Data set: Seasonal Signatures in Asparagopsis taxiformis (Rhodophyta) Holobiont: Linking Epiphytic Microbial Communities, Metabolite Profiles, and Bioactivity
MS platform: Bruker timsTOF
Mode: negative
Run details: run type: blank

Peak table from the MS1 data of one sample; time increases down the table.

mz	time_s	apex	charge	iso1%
487.3651	642	1.3e3	-	-
659.4894	642	1.3e3	-	-
727.5633	644	1.3e3	-	-
979.6459	644	1.1e3	-	-
311.2964	648	1.5e3	-	-
671.2983	648	1.5e3	-	-
115.0764	648	1.3e3	-	-
888.6767	649	1.5e3	-	-
410.2656	651	1.6e3	-	-
649.5054	651	1.5e3	-	-
705.2153	651	1.5e3	-	-
864.5202	651	1.5e3	-	-
747.5451	651	1.4e3	-	-
704.9799	651	1.3e3	-	-
359.2619	651	1.2e3	-	-
713.4263	651	1.2e3	-	-
708.5805	653	1.5e3	-	-
705.0458	653	1.4e3	-	-
666.3052	653	1.1e3	-	-
625.3989	655	1.5e3	-	-
837.4916	655	1.5e3	-	-
420.1535	655	1.3e3	-	-
789.6729	655	1.1e3	-	-
966.5536	657	1.5e3	-	-
631.5124	657	1.3e3	-	-
433.2630	659	1.6e3	-	-
236.1056	659	1.5e3	-	-
842.6718	659	1.3e3	-	-
835.4943	659	1.3e3	-	-
294.1797	661	1.3e3	-	-
725.4553	663	1.2e3	-	-
123.9022	664	1.3e3	-	-
302.9881	670	1.6e3	-	-
736.5290	670	1.4e3	-	-
570.3305	671	1.3e3	-	-
610.5417	671	1.2e3	-	-
694.3909	673	1.0e3	-	-
813.5749	675	1.4e3	-	-
799.5583	676	1.4e3	-	-
827.5871	676	1.4e3	-	-
134.8653	676	1.3e3	-	-
666.3017	678	1.4e3	-	-
305.0036	680	1.4e3	-	-
763.5126	683	1.4e3	-	-
817.5604	690	1.5e3	-	-
316.8896	694	1.5e3	-	-
176.8844	700	1.5e3	-	-
438.8178	701	1.3e3	-	-
279.8712	703	1.5e3	-	-
384.8358	703	1.4e3	-	-
156.9548	707	1.4e3	-	-
304.8585	709	1.4e3	-	-
368.8377	712	1.4e3	-	-
429.2134	716	1.6e3	-	-
460.8239	717	1.1e3	-	-
120.9489	718	1.5e3	-	-
564.7921	722	1.2e3	-	-
156.8953	723	1.4e3	-	-
556.7978	723	1.3e3	-	-
273.8836	725	1.5e3	-	-
496.7957	725	1.5e3	-	-
234.8723	725	1.4e3	-	-
734.7352	730	1.4e3	-	-
534.8169	730	1.3e3	-	-
646.7872	731	1.6e3	-	-
726.7487	731	1.5e3	-	-
738.7583	731	1.4e3	-	-
662.7694	731	1.3e3	-	-
428.8580	732	1.4e3	-	-
758.7527	734	1.3e3	-	-
381.8744	741	1.6e3	-	-
348.8891	741	1.3e3	-	-
328.8897	742	1.5e3	-	-
178.9633	742	1.4e3	-	-
425.8488	742	1.2e3	-	-
670.7568	742	1.2e3	-	-
564.7919	743	1.5e3	-	-
182.9889	743	1.5e3	-	-
556.7987	744	1.5e3	-	-
402.8705	746	1.3e3	-	-
396.8618	747	1.2e3	-	-
255.2333	749	1.6e3	-	-
335.9000	749	1.1e3	-	-
470.8404	750	1.5e3	-	-
476.8365	752	1.4e3	-	-
304.9012	754	1.3e3	-	-
286.8908	756	1.2e3	-	-
450.8336	758	1.1e3	-	-
500.8151	769	1.2e3	-	-
134.9734	778	1.3e3	-	-
172.9582	788	1.3e3	-	-
118.9518	789	1.2e3	-	-
201.0257	790	1.4e3	-	-
370.8731	802	1.3e3	-	-
154.9476	810	1.2e3	-	-
246.9305	811	1.3e3	-	-
134.9732	812	1.3e3	-	-
184.9682	815	1.5e3	-	-
450.8407	815	1.4e3	-	-
264.9255	815	1.2e3	-	-
458.8289	816	1.5e3	-	-
612.7971	818	1.5e3	-	-
522.8069	830	1.2e3	-	-
161.1007	831	1.6e3	-	-
390.8319	832	1.5e3	-	-
546.8257	832	1.3e3	-	-
116.9726	832	1.3e3	-	-
352.2135	837	1.5e3	-	-
212.0755	842	1.3e3	-	-
367.1641	859	1.5e3	-	-
405.1566	859	1.2e3	-	-
489.2686	860	1.6e3	-	-
116.9625	860	1.6e3	-	-
327.1796	863	1.5e3	-	-
666.5788	863	1.3e3	-	-
236.1060	864	1.1e3	-	-
421.1494	865	1.3e3	-	-
617.4824	871	1.6e3	-	-
817.5589	871	1.5e3	-	-
644.5307	872	1.3e3	-	-
512.3624	873	1.4e3	-	-
816.5921	878	1.6e3	-	-
781.5828	880	1.3e3	-	-
119.9470	881	1.4e3	-	-
248.8954	891	1.5e3	-	-
